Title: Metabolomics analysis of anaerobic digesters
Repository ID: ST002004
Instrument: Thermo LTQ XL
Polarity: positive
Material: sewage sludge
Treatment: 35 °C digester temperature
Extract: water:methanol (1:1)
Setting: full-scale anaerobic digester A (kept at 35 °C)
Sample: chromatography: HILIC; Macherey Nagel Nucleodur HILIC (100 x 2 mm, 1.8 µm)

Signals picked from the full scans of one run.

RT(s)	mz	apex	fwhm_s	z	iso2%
7	60.044	3.0e5	8	-	-
8	164.110	1.8e5	8	-	-
10	74.096	7.0e4	4	-	-
11	60.044	3.4e5	15	-	-
11	123.091	1.1e4	7	-	-
12	268.097	1.6e4	4	-	-
12	286.107	1.2e4	12	-	-
13	60.044	3.2e5	6	-	-
14	325.072	1.4e4	7	-	-
14	112.896	1.2e4	7	-	-
14	104.992	8.1e3	10	-	-
15	118.086	1.1e4	7	-	-
15	286.122	9.1e3	7	-	-
17	60.044	3.5e5	4	-	-
17	59.060	1.9e5	5	1	-
18	133.027	2.6e4	5	-	-
18	79.988	1.0e4	12	-	-
18	153.957	9.6e3	4	-	-
18	79.991	8.1e3	7	-	-
19	64.015	2.7e5	3	-	-
19	248.021	1.5e4	4	-	-
19	268.097	1.2e4	6	-	-
19	149.004	8.5e3	6	-	-
20	144.982	1.2e5	5	-	-
20	74.096	7.3e4	28	-	-
20	286.108	8.3e3	18	-	-
20	165.113	7.9e3	10	-	-
24	88.075	3.5e5	3	-	-
24	268.103	1.4e5	11	1	3
24	358.240	4.1e4	5	1	-
24	279.956	9.7e3	27	-	-
24	269.102	8.1e3	9	-	-
25	330.209	3.0e5	5	1	3
25	64.015	2.7e5	6	-	-
25	260.933	2.1e5	27	-	-
25	344.225	1.6e5	6	1	4
25	316.194	7.4e4	5	1	-
25	277.960	7.0e4	27	-	-
25	180.976	2.5e4	22	-	-
25	262.929	2.4e4	27	-	-
25	351.138	8.8e3	5	-	-
26	60.044	3.2e5	11	-	-
27	424.362	1.3e4	7	-	-
30	292.905	2.2e4	21	-	-
30	149.022	1.7e4	13	-	-
30	468.388	1.7e4	7	-	-
32	427.377	4.2e4	5	1	11
33	512.414	1.4e4	6	-	-
33	536.437	1.1e4	6	-	-
34	270.279	4.6e4	4	-	-
35	228.961	3.0e4	11	-	-
35	133.027	2.5e4	11	-	-
35	279.158	1.2e4	8	-	-
35	254.154	1.2e4	5	-	-
36	64.015	2.5e5	13	-	-
36	333.300	7.4e4	5	1	-
36	372.274	3.5e4	5	1	-
36	394.207	2.3e4	4	-	-
36	377.180	1.4e4	3	-	-
36	227.128	1.1e4	7	-	-
36	267.172	8.4e3	14	-	-
37	308.170	8.4e4	5	1	-
37	291.143	5.1e4	5	-	-
37	350.326	3.8e4	6	1	-
37	275.185	2.1e4	4	-	-
37	408.931	1.9e4	8	-	-
37	245.988	1.8e4	12	-	-
37	391.341	1.7e4	8	-	-
37	364.342	1.2e4	9	-	-
37	347.315	1.0e4	5	-	-
37	322.186	9.6e3	5	-	-
37	422.384	7.9e3	5	-	-
38	59.060	1.4e5	3	-	-
38	319.284	2.6e4	7	-	-
38	408.368	2.1e4	7	-	-
38	249.206	1.4e4	5	-	-
38	205.107	9.0e3	4	-	-
39	336.311	2.3e4	7	1	-
39	377.326	1.4e4	8	-	-
39	164.999	8.3e3	15	-	-
40	432.238	6.0e4	5	1	-
40	415.211	4.5e4	5	1	-
40	357.311	2.5e4	4	-	-
40	233.174	1.7e4	4	-	-
40	235.154	1.6e4	6	-	-
40	466.410	1.3e4	7	-	-
40	228.232	1.2e4	6	-	-
41	387.180	2.2e5	4	1	-
41	404.206	2.1e5	4	1	-
41	170.117	3.4e4	3	-	-
41	394.352	2.6e4	8	-	-
41	474.247	1.8e4	4	-	-
41	366.285	1.6e4	3	-	-
41	276.180	1.4e4	4	-	-
41	291.216	1.2e4	4	-	-
41	351.249	1.1e4	5	-	-
41	293.196	1.1e4	4	-	-
41	209.153	1.1e4	12	-	-
41	322.222	1.0e4	7	-	-
41	215.083	9.4e3	4	-	-
41	425.136	8.8e3	4	-	-
41	81.044	7.9e3	10	-	-
42	380.337	1.9e4	5	1	-
42	363.311	1.1e4	5	-	-
43	258.243	1.4e5	4	-	-
43	228.196	3.5e4	5	-	-
43	279.216	2.1e4	6	-	-
43	424.327	1.4e4	4	-	-
43	235.191	8.7e3	8	-	-
43	467.332	8.4e3	4	-	-
44	221.174	4.7e4	5	-	-
44	83.060	1.9e4	9	-	-
44	237.102	1.7e4	3	-	-
44	133.027	1.3e4	6	-	-
44	214.180	1.2e4	4	-	-
45	207.159	2.9e5	4	1	-
45	159.043	4.5e4	10	-	-
45	224.185	3.9e4	4	-	-
45	243.170	3.1e4	4	-	-
45	452.394	2.2e4	9	-	-
45	482.369	1.0e4	6	-	-
45	173.117	1.0e4	5	-	-
46	231.159	8.2e4	6	-	-
46	324.238	7.7e4	6	1	-
46	440.321	5.6e4	6	1	-
46	498.363	5.3e4	7	-	-
46	191.127	4.8e4	4	-	-
46	249.169	4.6e4	5	-	-
46	438.378	4.2e4	6	-	-
46	424.363	3.3e4	4	1	-
46	266.196	3.0e4	4	-	-
46	208.154	2.9e4	5	-	-
46	142.016	2.6e4	7	-	-
46	271.151	1.8e4	4	-	-
46	540.410	1.8e4	5	-	-
46	329.193	1.5e4	3	-	-
46	244.227	1.5e4	4	-	-
46	510.436	1.2e4	4	-	-
47	144.982	2.9e5	6	-	-
47	382.280	9.1e4	6	1	-
47	146.980	8.3e4	6	-	-
47	115.075	2.8e4	6	-	-
47	310.222	1.8e4	3	-	-
47	289.200	1.7e4	7	-	-
47	227.164	1.4e4	4	-	-
47	198.922	1.2e4	7	-	-
48	193.143	3.0e5	3	-	-
48	273.167	6.7e4	3	-	-
48	526.430	5.2e4	4	-	-
48	482.405	4.8e4	3	-	-
48	468.389	4.0e4	3	-	-
48	192.139	2.3e4	10	-	-
48	59.060	3.5e5	4	-	-
48	324.070	6.3e4	5	-	-
48	284.222	6.0e4	3	-	-
48	114.091	5.4e4	6	-	-
48	331.209	5.0e4	4	-	-
48	295.226	3.8e4	5	-	-
48	672.488	3.4e4	5	1	-
48	556.441	3.0e4	4	-	-
48	512.415	2.9e4	3	-	-
48	458.332	2.9e4	4	-	-
48	308.095	2.1e4	5	-	-
48	542.387	1.8e4	4	-	-
48	284.170	1.8e4	5	-	-
48	614.482	1.5e4	3	-	-
48	289.162	1.5e4	7	-	-
49	258.242	2.7e5	4	1	-
49	272.258	2.5e5	4	1	-
49	300.289	1.1e5	3	-	-
49	556.405	8.8e4	4	2	-
49	614.446	8.7e4	4	2	-
49	288.253	8.5e4	6	1	-
49	527.384	8.0e4	4	2	-
49	585.425	6.5e4	3	2	-
49	400.290	4.5e4	4	-	-
49	573.407	4.3e4	3	-	-
49	631.450	4.3e4	3	-	-
49	624.441	4.3e4	3	-	-
49	286.274	4.3e4	3	-	-
49	643.468	4.1e4	4	1	72
49	675.477	3.7e4	3	-	-
49	223.154	3.6e4	3	-	-
49	617.434	3.0e4	3	-	-
49	747.532	2.9e4	3	-	-
49	488.342	2.9e4	4	-	-
49	730.531	2.7e4	5	-	-
49	580.416	2.5e4	4	-	-
49	244.190	2.3e4	4	-	-
49	372.222	2.1e4	4	-	-
49	498.865	2.0e4	4	-	-
49	386.274	1.9e4	4	-	-
49	595.419	1.8e4	4	-	-
49	532.368	1.4e4	6	-	-
49	66.150	1.4e4	6	-	-
50	290.268	3.1e5	4	1	-
50	268.097	2.6e4	4	-	-
50	118.086	2.0e4	13	-	-
50	630.441	1.6e4	7	-	-
50	378.321	1.3e4	5	-	-
